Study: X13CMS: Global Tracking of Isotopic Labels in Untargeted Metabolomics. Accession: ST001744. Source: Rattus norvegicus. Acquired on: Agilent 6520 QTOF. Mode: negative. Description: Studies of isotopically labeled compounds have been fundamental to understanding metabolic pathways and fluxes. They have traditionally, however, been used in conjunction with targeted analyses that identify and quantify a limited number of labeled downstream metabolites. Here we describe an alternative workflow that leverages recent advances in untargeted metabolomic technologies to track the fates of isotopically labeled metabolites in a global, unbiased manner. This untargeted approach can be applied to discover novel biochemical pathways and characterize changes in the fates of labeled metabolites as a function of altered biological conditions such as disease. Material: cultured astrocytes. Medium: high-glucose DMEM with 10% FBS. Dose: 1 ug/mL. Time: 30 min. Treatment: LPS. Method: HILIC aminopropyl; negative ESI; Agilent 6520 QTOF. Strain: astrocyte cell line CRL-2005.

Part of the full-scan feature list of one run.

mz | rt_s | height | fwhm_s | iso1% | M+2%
789.468 | 1305 | 6.0e3 | 99 | - | -
793.448 | 1305 | 5.0e3 | 40 | - | -
263.048 | 1306 | 2.6e3 | 12 | - | -
784.508 | 1307 | 3.7e3 | 47 | - | -
332.749 | 1307 | 2.7e3 | 31 | - | -
531.608 | 1308 | 3.2e3 | 43 | - | -
563.582 | 1309 | 3.0e3 | 51 | - | -
214.835 | 1309 | 3.0e3 | 98 | - | -
508.620 | 1311 | 3.9e3 | 94 | - | -
530.609 | 1311 | 2.9e3 | 45 | - | -
382.718 | 1311 | 8.0e3 | 92 | - | -
448.665 | 1311 | 6.9e3 | 90 | - | -
787.470 | 1311 | 5.0e3 | 98 | - | -
532.606 | 1311 | 3.3e3 | 44 | - | -
497.673 | 1311 | 2.5e3 | 62 | - | -
388.709 | 1312 | 9.7e3 | 92 | - | -
561.585 | 1312 | 4.9e3 | 49 | - | -
533.604 | 1312 | 2.7e3 | 42 | - | -
390.707 | 1313 | 3.6e3 | 84 | - | -
785.482 | 1314 | 2.7e3 | 94 | - | -
203.025 | 1314 | 2.5e3 | 8 | - | -
450.662 | 1314 | 2.2e3 | 94 | - | -
274.790 | 1315 | 3.2e3 | 100 | - | -
440.676 | 1316 | 9.3e3 | 95 | - | -
134.895 | 1317 | 4.9e3 | 51 | - | -
319.238 | 1318 | 2.9e3 | 116 | - | -
499.664 | 1318 | 2.5e3 | 33 | - | -
189.032 | 1318 | 2.2e3 | 28 | - | -
181.030 | 1319 | 2.6e3 | 6 | - | -
214.017 | 1320 | 3.1e3 | 22 | - | -
263.051 | 1320 | 3.0e3 | 27 | - | -
189.970 | 1322 | 3.4e3 | 36 | - | -
210.930 | 1323 | 1.1e4 | 88 | 11 | -
291.207 | 1323 | 3.7e3 | 103 | - | -
167.988 | 1323 | 2.7e3 | 28 | - | -
286.911 | 1326 | 2.6e3 | 42 | - | -
181.033 | 1326 | 2.3e3 | 8 | - | -
805.437 | 1327 | 2.4e3 | 11 | - | -
816.394 | 1327 | 2.2e3 | 14 | - | -
812.390 | 1328 | 5.3e3 | 15 | - | -
808.394 | 1328 | 4.7e3 | 16 | - | -
814.388 | 1328 | 4.3e3 | 16 | - | -
576.560 | 1329 | 9.1e3 | 17 | - | -
810.392 | 1329 | 5.8e3 | 17 | - | -
634.519 | 1329 | 3.4e3 | 17 | 43 | -
514.608 | 1329 | 2.8e3 | 20 | - | -
694.475 | 1329 | 2.5e3 | 13 | 32 | 70
638.512 | 1329 | 2.5e3 | 12 | - | -
632.523 | 1329 | 2.4e3 | 14 | 32 | -
806.410 | 1329 | 2.2e3 | 11 | - | -
520.599 | 1330 | 8.6e3 | 17 | - | -
578.557 | 1330 | 8.2e3 | 17 | - | -
580.554 | 1330 | 5.5e3 | 20 | - | -
636.514 | 1330 | 3.9e3 | 17 | - | -
516.605 | 1331 | 8.0e3 | 17 | - | -
522.596 | 1331 | 4.4e3 | 17 | - | -
572.566 | 1331 | 2.4e3 | 19 | - | -
692.478 | 1332 | 2.3e3 | 16 | - | -
518.603 | 1333 | 1.0e4 | 19 | 8 | -
458.647 | 1333 | 8.1e3 | 20 | - | -
402.686 | 1333 | 6.9e3 | 23 | - | -
574.564 | 1333 | 6.0e3 | 18 | 15 | -
404.683 | 1333 | 4.2e3 | 23 | - | -
830.364 | 1333 | 3.1e3 | 16 | - | -
456.650 | 1333 | 3.0e3 | 13 | - | -
460.644 | 1334 | 9.4e3 | 21 | - | -
462.641 | 1334 | 6.4e3 | 22 | - | -
826.367 | 1334 | 4.9e3 | 15 | - | -
828.363 | 1334 | 4.3e3 | 16 | - | -
824.372 | 1334 | 3.5e3 | 14 | - | -
398.692 | 1334 | 3.1e3 | 21 | - | -
464.638 | 1334 | 3.0e3 | 20 | - | -
648.494 | 1334 | 2.3e3 | 14 | - | -
598.534 | 1334 | 2.2e3 | 5 | - | -
400.689 | 1335 | 6.8e3 | 22 | - | -
340.734 | 1335 | 4.2e3 | 28 | - | -
142.972 | 1335 | 3.6e3 | 61 | - | -
650.493 | 1335 | 3.3e3 | 16 | 30 | -
654.489 | 1335 | 2.5e3 | 15 | - | -
666.479 | 1335 | 2.2e3 | 6 | - | -
181.037 | 1335 | 2.2e3 | 31 | - | -
342.731 | 1336 | 8.5e3 | 27 | - | -
594.532 | 1336 | 7.1e3 | 20 | 11 | -
590.537 | 1336 | 4.5e3 | 19 | - | -
346.724 | 1336 | 4.3e3 | 12 | - | -
840.344 | 1336 | 3.0e3 | 19 | - | -
592.534 | 1337 | 7.1e3 | 21 | - | -
842.340 | 1337 | 3.8e3 | 18 | - | -
846.337 | 1337 | 2.6e3 | 21 | - | -
532.580 | 1338 | 5.7e3 | 22 | - | -
844.338 | 1338 | 3.9e3 | 18 | - | -
652.492 | 1338 | 3.1e3 | 17 | - | -
480.611 | 1338 | 2.7e3 | 35 | - | -
472.624 | 1338 | 2.6e3 | 26 | - | -
476.618 | 1339 | 7.9e3 | 26 | - | -
536.573 | 1339 | 6.4e3 | 23 | - | -
478.615 | 1339 | 5.9e3 | 25 | - | -
534.576 | 1340 | 8.3e3 | 23 | - | -
474.621 | 1340 | 6.4e3 | 25 | - | -
860.311 | 1340 | 3.4e3 | 20 | - | -
72.943 | 1340 | 3.3e3 | 65 | - | -
668.465 | 1340 | 3.2e3 | 23 | - | -
670.460 | 1340 | 2.4e3 | 14 | - | -
344.728 | 1341 | 7.4e3 | 25 | - | -
416.663 | 1341 | 6.4e3 | 35 | - | -
414.665 | 1341 | 2.9e3 | 31 | - | -
420.657 | 1341 | 4.0e3 | 34 | - | -
538.571 | 1341 | 3.5e3 | 22 | - | -
858.315 | 1341 | 3.5e3 | 22 | - | -
346.726 | 1341 | 3.2e3 | 31 | - | -
862.311 | 1341 | 2.6e3 | 23 | - | -
288.767 | 1342 | 6.7e3 | 38 | - | -
606.512 | 1343 | 4.3e3 | 25 | - | -
612.502 | 1343 | 3.9e3 | 34 | - | -
878.285 | 1343 | 2.6e3 | 28 | - | -
856.318 | 1343 | 2.5e3 | 22 | - | -
224.817 | 1344 | 7.2e3 | 37 | - | -
418.660 | 1344 | 6.6e3 | 37 | - | -
666.466 | 1344 | 3.0e3 | 22 | - | -
682.442 | 1344 | 2.8e3 | 23 | - | -
686.438 | 1344 | 2.4e3 | 28 | - | -
608.509 | 1345 | 6.3e3 | 27 | - | -
610.505 | 1345 | 5.8e3 | 29 | - | -
552.547 | 1345 | 5.8e3 | 34 | - | -
622.486 | 1345 | 3.8e3 | 26 | - | -
554.545 | 1345 | 3.5e3 | 30 | - | -
548.554 | 1346 | 4.5e3 | 33 | - | -
874.289 | 1346 | 2.9e3 | 30 | - | -
360.702 | 1347 | 6.8e3 | 33 | - | -
87.973 | 1347 | 3.4e3 | 58 | - | -
550.550 | 1348 | 6.5e3 | 34 | - | -
684.439 | 1348 | 3.2e3 | 30 | - | -
226.815 | 1349 | 1.0e4 | 38 | - | -
494.589 | 1349 | 5.9e3 | 31 | - | -
872.291 | 1349 | 2.4e3 | 26 | - | -
492.591 | 1350 | 7.3e3 | 33 | - | -
626.480 | 1350 | 5.6e3 | 30 | - | -
628.477 | 1350 | 3.8e3 | 26 | - | -
876.285 | 1350 | 3.2e3 | 29 | - | -
496.586 | 1350 | 2.9e3 | 30 | - | -
630.478 | 1350 | 2.6e3 | 26 | - | -
164.037 | 1351 | 1.0e4 | 50 | - | -
490.595 | 1351 | 6.3e3 | 31 | - | -
356.708 | 1351 | 3.5e3 | 32 | - | -
358.705 | 1352 | 6.6e3 | 35 | - | -
488.599 | 1352 | 2.3e3 | 28 | - | -
512.561 | 1353 | 2.8e3 | 22 | - | -
200.014 | 1353 | 2.6e3 | 35 | - | -
434.634 | 1354 | 7.2e3 | 29 | - | -
700.415 | 1354 | 2.9e3 | 27 | - | -
568.522 | 1355 | 5.7e3 | 28 | - | -
570.521 | 1355 | 3.4e3 | 27 | - | -
432.637 | 1356 | 6.1e3 | 28 | - | -
436.631 | 1356 | 4.3e3 | 29 | - | -
362.699 | 1356 | 3.2e3 | 33 | - | -
119.034 | 1356 | 3.1e3 | 20 | - | -
890.263 | 1356 | 3.0e3 | 26 | - | -
698.419 | 1356 | 2.9e3 | 23 | - | -
214.045 | 1356 | 7.0e3 | 29 | - | -
566.525 | 1356 | 6.7e3 | 28 | - | -
376.676 | 1356 | 5.3e3 | 26 | - | -
170.854 | 1356 | 4.7e3 | 32 | - | -
702.412 | 1356 | 2.8e3 | 24 | - | -
228.812 | 1357 | 5.6e3 | 36 | - | -
448.611 | 1357 | 4.7e3 | 23 | - | -
584.496 | 1357 | 4.3e3 | 22 | - | -
564.529 | 1357 | 4.3e3 | 28 | - | -
246.055 | 1357 | 2.7e3 | 73 | - | -
89.970 | 1357 | 2.2e3 | 57 | - | -
298.749 | 1358 | 1.0e4 | 32 | - | -
242.788 | 1358 | 7.2e3 | 25 | - | -
240.791 | 1358 | 5.6e3 | 23 | - | -
378.673 | 1358 | 2.9e3 | 24 | - | -
466.583 | 1358 | 2.8e3 | 16 | - | -
910.230 | 1358 | 2.3e3 | 10 | - | -
510.563 | 1359 | 5.6e3 | 25 | - | -
522.545 | 1359 | 3.7e3 | 12 | - | -
390.652 | 1359 | 3.1e3 | 18 | - | -
182.833 | 1360 | 7.9e3 | 23 | - | -
374.679 | 1360 | 5.5e3 | 26 | - | -
232.922 | 1360 | 3.3e3 | 34 | - | -
172.957 | 1361 | 6.0e3 | 51 | - | -
582.499 | 1361 | 4.9e3 | 20 | - | -
258.762 | 1361 | 4.0e3 | 17 | - | -
320.715 | 1361 | 3.9e3 | 21 | - | -
526.539 | 1361 | 3.8e3 | 19 | - | -
658.429 | 1361 | 3.5e3 | 21 | - | -
209.933 | 1361 | 3.1e3 | 74 | - | -
334.692 | 1361 | 3.0e3 | 14 | - | -
508.566 | 1362 | 6.7e3 | 26 | - | -
506.569 | 1362 | 5.0e3 | 26 | - | -
186.827 | 1362 | 3.7e3 | 22 | - | -
332.694 | 1362 | 3.6e3 | 15 | - | -
286.911 | 1362 | 3.0e3 | 28 | - | -
160.060 | 1362 | 2.5e3 | 11 | - | -
260.760 | 1362 | 2.2e3 | 18 | - | -
184.830 | 1363 | 8.8e3 | 23 | - | -
318.718 | 1363 | 8.6e3 | 23 | - | -
524.541 | 1363 | 4.4e3 | 19 | - | -
244.786 | 1363 | 4.1e3 | 22 | - | -
